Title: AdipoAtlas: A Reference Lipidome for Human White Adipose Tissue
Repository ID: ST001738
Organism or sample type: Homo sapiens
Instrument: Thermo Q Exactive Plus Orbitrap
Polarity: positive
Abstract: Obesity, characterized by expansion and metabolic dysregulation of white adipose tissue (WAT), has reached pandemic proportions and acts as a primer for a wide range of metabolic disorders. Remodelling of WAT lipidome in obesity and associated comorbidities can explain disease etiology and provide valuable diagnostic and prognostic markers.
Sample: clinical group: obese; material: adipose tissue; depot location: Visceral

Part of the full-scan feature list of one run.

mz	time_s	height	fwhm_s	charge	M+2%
236.071	3	6.1e6	3	-	-
157.975	4	1.6e7	3	-	-
159.970	6	6.8e6	6	-	-
158.972	6	3.6e6	26	1	10
158.012	8	5.3e6	26	1	-
199.039	9	2.5e6	6	-	-
157.975	10	1.8e7	18	-	-
159.970	10	6.9e6	5	-	-
199.999	12	4.7e6	26	-	-
199.039	14	3.0e6	5	-	-
199.039	16	3.2e6	13	-	-
200.004	16	2.4e6	27	-	-
159.970	18	6.8e6	2	1	-
198.185	18	5.5e6	117	1	1
199.001	19	3.6e7	32	-	-
200.997	19	1.4e7	33	-	-
181.028	19	4.2e6	22	-	-
159.970	20	6.7e6	17	-	-
157.975	24	1.7e7	3	-	-
175.985	24	4.6e6	13	-	-
229.010	29	9.8e6	6	1	10
213.033	31	2.5e6	5	1	5
430.376	35	5.3e7	5	1	8
440.352	35	4.0e6	8	-	-
446.399	36	2.3e8	9	1	5
401.342	37	5.2e6	7	1	-
444.384	37	5.2e6	9	1	21
428.389	37	4.3e6	5	1	-
279.159	37	9.3e7	7	-	-
234.185	37	1.7e7	9	1	-
462.394	37	8.5e6	9	1	-
419.352	37	7.8e6	4	1	-
415.357	37	7.1e6	8	-	-
530.457	37	4.2e6	9	1	-
343.154	37	2.6e6	7	-	-
674.463	37	2.5e6	8	1	-
371.316	37	2.4e6	7	-	-
429.373	38	1.8e8	9	-	-
382.368	38	1.0e8	7	1	3
428.410	38	3.4e7	8	1	4
444.405	38	3.1e7	8	1	-
610.541	38	3.0e7	6	1	-
484.473	38	2.5e7	7	1	5
612.557	38	2.3e7	6	1	9
900.802	38	2.3e7	6	1	-
482.457	38	1.8e7	7	1	-
638.572	38	1.6e7	6	1	13
636.557	38	1.6e7	6	1	-
663.454	38	1.5e7	7	1	11
420.332	38	1.4e7	9	1	-
445.368	38	1.2e7	9	1	-
556.530	38	1.2e7	7	1	8
898.786	38	9.9e6	6	1	-
391.284	38	9.7e6	6	1	-
452.322	38	9.3e6	9	1	-
538.520	38	9.1e6	8	1	-
568.530	38	8.3e6	6	1	-
431.352	38	7.7e6	8	1	-
680.480	38	7.4e6	6	1	13
427.357	38	7.3e6	9	1	-
648.629	38	6.5e6	7	1	-
181.029	38	6.3e6	5	-	-
794.724	38	6.2e6	6	1	-
646.614	38	5.8e6	7	1	-
634.541	38	5.4e6	6	1	-
582.510	38	4.8e6	7	1	-
549.488	38	4.6e6	7	1	-
463.378	38	4.6e6	7	1	-
818.723	38	4.5e6	6	1	-
339.289	38	4.3e6	6	1	-
150.027	38	4.0e6	7	-	-
896.771	38	4.0e6	4	1	-
568.428	38	3.8e6	7	1	-
433.331	38	3.8e6	7	1	-
536.504	38	3.7e6	7	1	-
565.405	38	3.6e6	6	-	-
219.174	38	3.6e6	9	-	-
403.233	38	3.4e6	8	-	-
520.509	38	3.4e6	8	1	-
792.708	38	3.2e6	6	1	-
620.598	38	3.2e6	7	1	-
606.619	38	3.1e6	6	1	-
465.450	38	3.0e6	8	-	-
578.587	38	3.0e6	6	-	-
323.222	38	2.8e6	6	-	-
632.635	38	2.8e6	6	1	-
664.660	38	2.8e6	5	-	-
518.457	38	2.8e6	9	-	-
305.248	38	2.4e6	7	-	-
862.786	38	2.4e6	5	1	-
423.347	38	2.4e6	7	-	-
876.802	38	6.5e7	5	1	18
874.786	38	5.9e7	5	1	-
848.771	38	3.7e7	5	1	-
902.818	38	2.8e7	6	1	23
872.770	38	2.0e7	6	1	-
846.755	38	1.8e7	5	1	-
820.739	38	1.5e7	6	1	-
822.755	38	1.4e7	5	1	14
577.519	38	9.0e6	6	1	-
641.582	38	8.5e6	6	1	-
575.504	38	6.8e6	6	1	-
608.525	38	6.4e6	8	1	-
550.520	38	5.4e6	7	1	-
870.755	38	4.6e6	6	1	-
844.739	38	4.2e6	6	1	-
239.085	38	4.1e6	7	-	-
206.089	38	4.1e6	7	-	-
603.535	38	4.0e6	6	1	-
556.494	38	3.0e6	7	1	-
165.048	39	1.1e7	6	1	-
584.525	39	9.8e6	6	1	-
309.206	39	5.4e6	7	1	-
313.274	39	3.8e6	6	1	-
358.201	39	3.4e6	7	-	-
294.207	39	1.6e7	8	-	-
165.051	39	2.9e6	7	-	-
205.086	40	2.7e7	7	-	-
339.345	40	1.8e7	9	1	-
280.163	40	1.4e7	8	-	-
385.347	40	7.9e6	7	1	-
165.091	40	6.2e6	8	-	-
287.147	40	5.7e6	7	-	-
163.075	40	4.8e6	7	-	-
221.117	40	4.4e6	7	-	-
270.243	40	3.6e6	12	-	-
329.005	40	3.2e6	7	-	-
247.227	40	4.9e6	8	-	-
336.326	40	3.3e6	8	-	-
211.169	40	3.2e6	9	-	-
327.008	40	3.0e6	7	-	-
440.410	40	3.0e6	9	-	-
306.300	40	2.9e6	8	-	-
228.196	41	3.2e7	12	1	-
211.110	41	9.0e6	9	-	-
233.175	41	4.5e6	7	-	-
250.119	41	3.7e6	7	-	-
289.274	41	3.5e6	7	-	-
295.210	41	3.0e6	7	-	-
330.264	41	2.9e6	11	-	-
416.366	41	2.7e6	8	-	-
338.342	41	7.7e7	9	-	-
415.212	41	7.0e7	8	1	4
432.238	41	6.4e7	8	1	4
430.381	41	4.8e7	6	1	-
267.172	41	3.9e7	9	1	3
294.228	41	3.5e7	8	1	-
286.144	41	3.3e7	7	-	-
171.138	41	2.3e7	8	1	-
312.160	41	1.0e7	8	1	-
860.604	41	8.6e6	7	1	14
464.446	41	7.4e6	8	-	-
299.183	41	7.2e6	6	1	-
301.141	41	6.5e6	5	-	-
370.188	41	5.2e6	10	-	-
485.359	41	4.5e6	5	-	-
227.164	41	4.3e6	9	-	-
225.069	41	3.9e6	8	-	-
350.290	41	3.6e6	8	-	-
291.253	41	3.6e6	7	-	-
183.102	41	3.5e6	7	-	-
599.391	41	3.5e6	8	1	-
806.563	41	3.4e6	7	-	-
473.265	41	3.3e6	6	-	-
225.196	41	3.2e6	9	-	-
164.040	41	3.1e6	9	-	-
275.258	41	3.1e6	8	-	-
366.322	41	3.1e6	9	-	-
446.376	41	2.8e6	7	-	-
237.102	41	2.6e6	8	-	-
466.374	41	2.6e6	9	-	-
155.047	41	2.6e6	8	-	-
205.080	42	1.3e8	9	1	5
316.212	42	3.4e7	9	1	-
277.201	42	3.1e7	8	1	-
236.184	42	1.4e7	7	-	-
394.316	42	6.9e6	8	1	-
460.269	42	6.8e6	8	1	-
299.121	42	6.6e6	9	1	-
474.306	42	5.8e6	8	-	-
336.311	42	5.5e6	9	-	-
437.194	42	4.0e6	6	-	-
346.223	42	3.9e6	13	-	-
308.280	42	3.9e6	9	-	-
352.306	42	3.1e6	7	-	-
227.201	42	2.7e6	8	-	-
319.284	42	2.6e6	8	-	-
333.300	42	2.6e6	8	-	-
436.296	42	2.4e6	8	-	-
207.159	42	1.4e8	8	1	2
214.090	42	5.5e7	11	-	-
224.186	42	4.3e7	8	1	-
229.141	42	1.3e7	7	1	-
251.185	42	7.9e6	10	-	-
380.337	42	6.7e6	9	-	-
350.327	42	5.3e6	9	-	-
219.095	42	3.8e6	9	-	-
158.027	42	3.1e6	84	-	-
252.217	42	3.0e6	8	-	-
422.348	42	2.4e6	9	-	-
